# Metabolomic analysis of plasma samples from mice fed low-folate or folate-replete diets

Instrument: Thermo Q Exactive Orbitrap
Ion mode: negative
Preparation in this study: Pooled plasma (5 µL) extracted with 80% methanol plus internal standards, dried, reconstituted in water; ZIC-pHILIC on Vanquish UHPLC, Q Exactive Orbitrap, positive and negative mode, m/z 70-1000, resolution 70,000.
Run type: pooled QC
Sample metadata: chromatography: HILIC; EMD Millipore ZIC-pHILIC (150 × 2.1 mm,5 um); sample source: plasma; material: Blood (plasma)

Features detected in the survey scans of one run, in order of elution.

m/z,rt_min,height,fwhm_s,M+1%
124.023,9.41,4.1e4,9,-
433.039,9.41,3.8e4,6,-
292.046,9.41,3.5e4,11,-
277.145,9.41,3.2e4,36,-
280.237,9.41,3.0e4,15,-
78.967,9.41,3.0e4,11,-
199.062,9.41,2.9e4,35,-
439.056,9.43,2.2e5,9,-
214.833,9.43,2.0e5,101,-
125.005,9.43,1.3e5,16,-
486.023,9.43,8.6e4,11,-
607.108,9.43,6.4e4,12,-
259.013,9.43,5.0e4,21,-
586.054,9.43,4.7e4,8,-
337.092,9.43,3.5e4,14,-
88.004,9.43,3.0e4,93,-
303.234,9.43,2.8e4,39,-
242.962,9.43,2.7e4,115,-
580.973,9.43,2.7e4,8,-
244.083,9.43,2.6e4,11,-
418.002,9.44,2.4e5,13,-
239.141,9.44,1.1e5,104,-
543.017,9.44,1.1e5,9,-
479.925,9.44,9.6e4,11,-
191.057,9.44,7.3e4,26,-
379.084,9.44,5.5e4,9,-
396.020,9.44,5.0e4,8,-
461.038,9.44,3.9e4,8,-
111.020,9.44,3.8e4,51,-
152.036,9.44,3.7e4,80,-
754.108,9.44,3.7e4,9,-
473.164,9.44,3.5e4,11,-
404.105,9.44,3.5e4,9,-
177.093,9.44,3.3e4,86,-
419.997,9.44,2.8e4,8,-
153.092,9.44,2.6e4,11,-
139.077,9.44,2.4e4,21,-
113.036,9.46,1.6e5,16,-
521.034,9.46,1.2e5,8,-
499.052,9.46,1.1e5,7,-
564.999,9.46,8.8e4,12,-
396.007,9.46,8.0e4,8,-
218.011,9.46,5.9e4,19,-
585.127,9.46,5.5e4,6,-
433.975,9.46,4.3e4,11,-
411.984,9.46,4.1e4,8,-
213.187,9.46,3.6e4,34,-
668.033,9.46,3.4e4,7,-
155.072,9.46,3.1e4,126,-
793.049,9.46,2.8e4,8,-
558.989,9.46,2.8e4,7,-
208.098,9.46,2.7e4,67,-
371.067,9.46,2.7e4,28,-
163.988,9.46,2.5e4,13,-
626.923,9.46,2.5e4,9,-
286.978,9.48,1.7e5,15,-
377.947,9.48,1.5e5,17,-
124.014,9.48,1.2e5,14,-
419.958,9.48,1.0e5,15,18
127.007,9.48,4.8e4,18,-
266.089,9.48,4.6e4,14,-
629.092,9.48,3.5e4,9,-
548.943,9.48,3.3e4,9,-
613.123,9.48,2.9e4,8,-
523.031,9.48,2.8e4,5,-
342.136,9.48,2.5e4,30,-
289.003,9.48,2.5e4,9,-
241.218,9.48,2.2e4,11,-
124.003,9.50,2.4e5,12,-
401.947,9.50,1.6e5,14,21
377.087,9.50,1.6e5,14,-
298.972,9.50,1.0e5,16,-
123.972,9.50,6.6e4,9,-
363.092,9.50,5.0e4,13,-
488.106,9.50,4.4e4,8,-
400.951,9.50,4.0e4,13,-
257.078,9.50,3.8e4,9,-
123.994,9.50,3.7e4,13,-
125.013,9.50,3.0e4,14,-
461.160,9.50,3.0e4,61,-
284.268,9.50,2.9e4,89,-
425.040,9.50,2.9e4,7,-
191.995,9.50,2.6e4,8,-
201.041,9.50,2.2e4,13,-
299.970,9.52,8.9e4,18,-
376.969,9.52,5.4e4,12,-
243.018,9.52,5.2e4,9,-
278.043,9.54,1.9e5,13,-
164.000,9.54,1.6e5,18,-
114.936,9.54,1.1e5,235,-
310.997,9.54,8.2e4,12,-
170.834,9.54,7.8e4,14,-
329.125,9.54,6.8e4,86,-
357.940,9.54,6.5e4,18,-
114.902,9.54,4.1e4,80,-
214.811,9.54,4.0e4,12,-
457.994,9.54,3.9e4,9,-
382.990,9.54,3.6e4,15,-
300.025,9.54,3.5e4,12,-
135.971,9.54,2.9e4,58,-
